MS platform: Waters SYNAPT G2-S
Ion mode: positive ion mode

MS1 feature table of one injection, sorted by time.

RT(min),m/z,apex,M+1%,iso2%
4.76,612.854,4.9e2,-,-
4.76,770.894,4.6e2,-,-
4.78,669.871,4.7e2,-,-
4.79,482.118,2.0e3,29,-
4.81,238.914,2.1e3,-,-
4.84,346.879,1.7e3,-,-
4.84,348.877,5.0e2,-,-
4.87,140.936,7.6e2,-,-
4.87,626.788,5.2e2,-,-
4.87,528.816,5.1e2,-,-
4.91,139.942,5.0e2,-,-
4.92,237.919,1.5e3,-,-
4.92,633.824,5.1e2,-,-
4.94,451.112,6.4e2,-,-
4.96,695.814,2.4e3,-,-
4.96,791.796,1.4e3,-,-
4.96,610.853,6.8e2,-,-
4.96,668.758,6.3e2,-,-
4.98,758.810,2.3e3,-,-
4.98,658.835,1.6e3,-,-
4.98,212.068,1.3e3,-,-
4.98,392.907,1.2e3,-,-
4.98,464.878,5.8e2,-,-
4.99,560.857,1.9e3,-,-
4.99,462.881,1.4e3,-,-
4.99,288.015,1.2e3,-,-
4.99,562.854,8.7e2,-,-
4.99,293.030,8.6e2,-,-
4.99,179.982,7.0e2,-,-
4.99,627.848,7.0e2,-,-
4.99,823.804,6.4e2,-,-
4.99,723.828,6.3e2,-,-
5.01,304.300,2.2e3,-,-
5.01,625.850,1.4e3,-,-
5.01,444.163,1.1e3,25,-
5.01,514.535,7.6e2,-,-
5.01,216.977,7.5e2,-,-
5.01,242.079,6.0e2,-,-
5.01,368.900,5.8e2,-,-
5.01,268.299,5.3e2,-,-
5.01,725.823,4.7e2,-,-
5.03,160.097,2.4e3,17,-
5.03,267.111,2.0e3,19,-
5.03,529.871,1.4e3,-,-
5.03,279.111,8.1e2,-,-
5.03,200.051,7.1e2,-,-
5.03,250.035,6.2e2,-,-
5.03,788.823,5.6e2,-,-
5.03,781.151,5.6e2,-,-
5.04,182.058,2.2e3,-,-
5.04,458.472,1.0e3,-,-
5.04,212.079,6.3e2,-,-
5.04,240.269,6.1e2,-,-
5.04,368.969,5.5e2,-,-
5.06,690.844,2.3e3,16,55
5.06,239.139,1.1e3,-,-
5.06,341.027,8.7e2,-,-
5.06,614.932,5.7e2,-,-
5.08,511.900,1.1e3,-,-
5.08,779.149,9.0e2,75,-
5.08,271.060,7.1e2,-,-
5.08,486.503,5.8e2,43,-
5.08,489.912,5.7e2,-,-
5.08,137.071,5.5e2,-,-
5.08,199.108,5.4e2,-,-
5.08,705.130,4.8e2,-,-
5.10,257.081,2.5e3,-,-
5.10,471.068,2.1e3,-,-
5.10,262.165,1.7e3,17,-
5.10,145.050,1.4e3,-,-
5.10,141.066,1.0e3,-,-
5.10,205.998,9.9e2,-,-
5.10,288.988,8.5e2,-,-
5.10,674.869,8.1e2,-,-
5.10,483.139,6.0e2,-,-
5.10,305.303,5.5e2,-,-
5.10,255.073,5.2e2,-,-
5.11,144.102,2.1e3,13,-
5.11,241.155,1.7e3,-,-
5.11,127.039,1.3e3,-,-
5.11,163.978,1.2e3,-,-
5.11,326.947,1.1e3,-,-
5.11,228.145,8.3e2,-,-
5.11,188.128,7.4e2,-,-
5.11,104.071,6.6e2,-,-
5.11,576.976,6.1e2,-,-
5.11,513.898,5.2e2,-,-
5.11,139.050,4.6e2,-,-
5.14,427.135,2.3e3,19,-
5.14,108.011,2.2e3,-,-
5.14,539.020,1.6e3,-,-
5.14,213.098,1.3e3,-,-
5.14,451.962,9.6e2,-,-
5.14,248.150,9.1e2,-,-
5.14,489.918,8.0e2,-,-
5.14,652.886,6.5e2,22,36
5.14,789.048,5.9e2,23,-
5.14,292.164,5.6e2,-,-
5.14,701.992,5.5e2,37,34
5.14,541.018,5.4e2,-,-
5.16,130.086,2.1e3,-,-
5.16,414.006,1.9e3,-,-
5.16,162.055,7.5e2,-,-
5.16,416.039,6.6e2,-,-
5.16,288.993,6.4e2,-,-
5.16,245.151,5.8e2,-,-
5.16,826.999,4.9e2,-,-
5.16,328.941,4.6e2,-,-
5.18,212.103,1.0e3,-,-
5.18,273.075,8.0e2,-,-
5.19,325.139,1.0e3,-,-
5.19,206.102,4.8e2,-,-
5.21,348.930,1.8e3,-,-
5.21,495.926,9.7e2,-,-
5.21,163.969,6.2e2,-,-
5.21,158.092,4.9e2,-,-
5.21,373.274,4.6e2,-,-
5.23,148.004,8.3e2,-,-
5.23,355.262,8.1e2,-,-
5.23,514.534,7.3e2,-,-
5.23,684.200,5.4e2,-,-
5.24,304.300,1.7e3,-,-
5.24,136.940,8.5e2,-,-
5.24,411.161,8.1e2,-,-
5.24,187.957,7.7e2,-,-
5.24,325.051,6.9e2,-,-
5.24,360.958,5.1e2,-,-
5.26,398.985,2.4e3,-,-
5.26,349.966,2.2e3,-,-
5.26,644.993,1.8e3,-,-
5.26,513.972,1.2e3,-,-
5.26,726.997,1.1e3,-,-
5.26,562.990,1.1e3,-,-
5.26,480.987,9.5e2,-,-
5.26,267.963,6.7e2,-,-
5.26,486.503,6.6e2,-,-
5.26,239.101,6.5e2,-,-
5.26,841.971,6.3e2,-,-
5.26,300.946,5.8e2,-,-
5.28,120.966,2.2e3,-,-
5.28,595.973,2.2e3,-,-
5.28,344.985,2.0e3,-,-
5.28,366.975,1.5e3,-,-
5.28,306.986,1.2e3,-,-
5.28,261.081,1.1e3,-,-
5.28,262.982,8.6e2,-,-
5.28,792.968,7.7e2,-,-
5.28,162.014,5.7e2,-,-
5.30,532.979,7.3e2,-,-
5.30,767.965,6.9e2,-,-
5.30,211.069,6.2e2,-,-
5.30,842.963,5.9e2,46,-
5.30,672.996,5.7e2,-,-
5.30,335.987,5.4e2,-,-
5.30,546.957,4.7e2,-,-
5.30,669.472,4.7e2,-,-
5.30,490.962,4.7e2,-,-
5.30,575.028,4.6e2,-,-
5.31,677.976,1.3e3,49,-
5.31,818.968,7.3e2,-,-
5.31,643.065,6.8e2,-,-
5.31,837.005,6.6e2,-,-
5.31,664.998,6.5e2,-,-
5.31,789.992,5.8e2,-,-
5.31,829.000,5.4e2,-,-
5.31,218.087,5.3e2,-,-
5.31,731.989,5.2e2,-,-
5.31,828.010,5.0e2,-,-
5.31,801.493,4.7e2,-,-
5.33,226.045,1.6e3,-,-
5.33,636.974,8.7e2,-,-
5.33,772.992,5.7e2,-,-
5.35,531.983,8.3e2,-,-
5.35,494.033,5.3e2,-,-
5.35,703.976,5.0e2,-,-
5.36,761.516,1.2e3,-,-
5.36,800.981,8.5e2,-,-
5.36,718.975,7.9e2,67,-
5.36,736.970,4.8e2,-,-
5.38,720.013,1.2e3,47,-
5.38,759.978,1.1e3,63,-
5.38,649.058,9.0e2,-,-
5.38,582.995,5.2e2,-,-
5.41,324.040,2.3e3,-,-
5.41,160.035,2.3e3,-,-
5.41,570.048,1.6e3,-,-
5.41,256.067,1.1e3,-,-
5.41,816.057,9.7e2,-,-
5.41,652.053,9.2e2,-,-
5.41,488.046,8.5e2,-,-
5.41,734.054,7.7e2,-,-
5.41,753.010,6.3e2,-,-
5.41,833.483,5.9e2,-,-
5.43,126.022,2.1e3,-,-
5.43,835.015,1.8e3,-,-
5.43,185.960,1.3e3,-,-
5.43,349.966,1.2e3,-,-
5.43,513.971,8.4e2,-,-
5.43,842.499,7.2e2,-,-
5.43,603.961,7.0e2,-,-
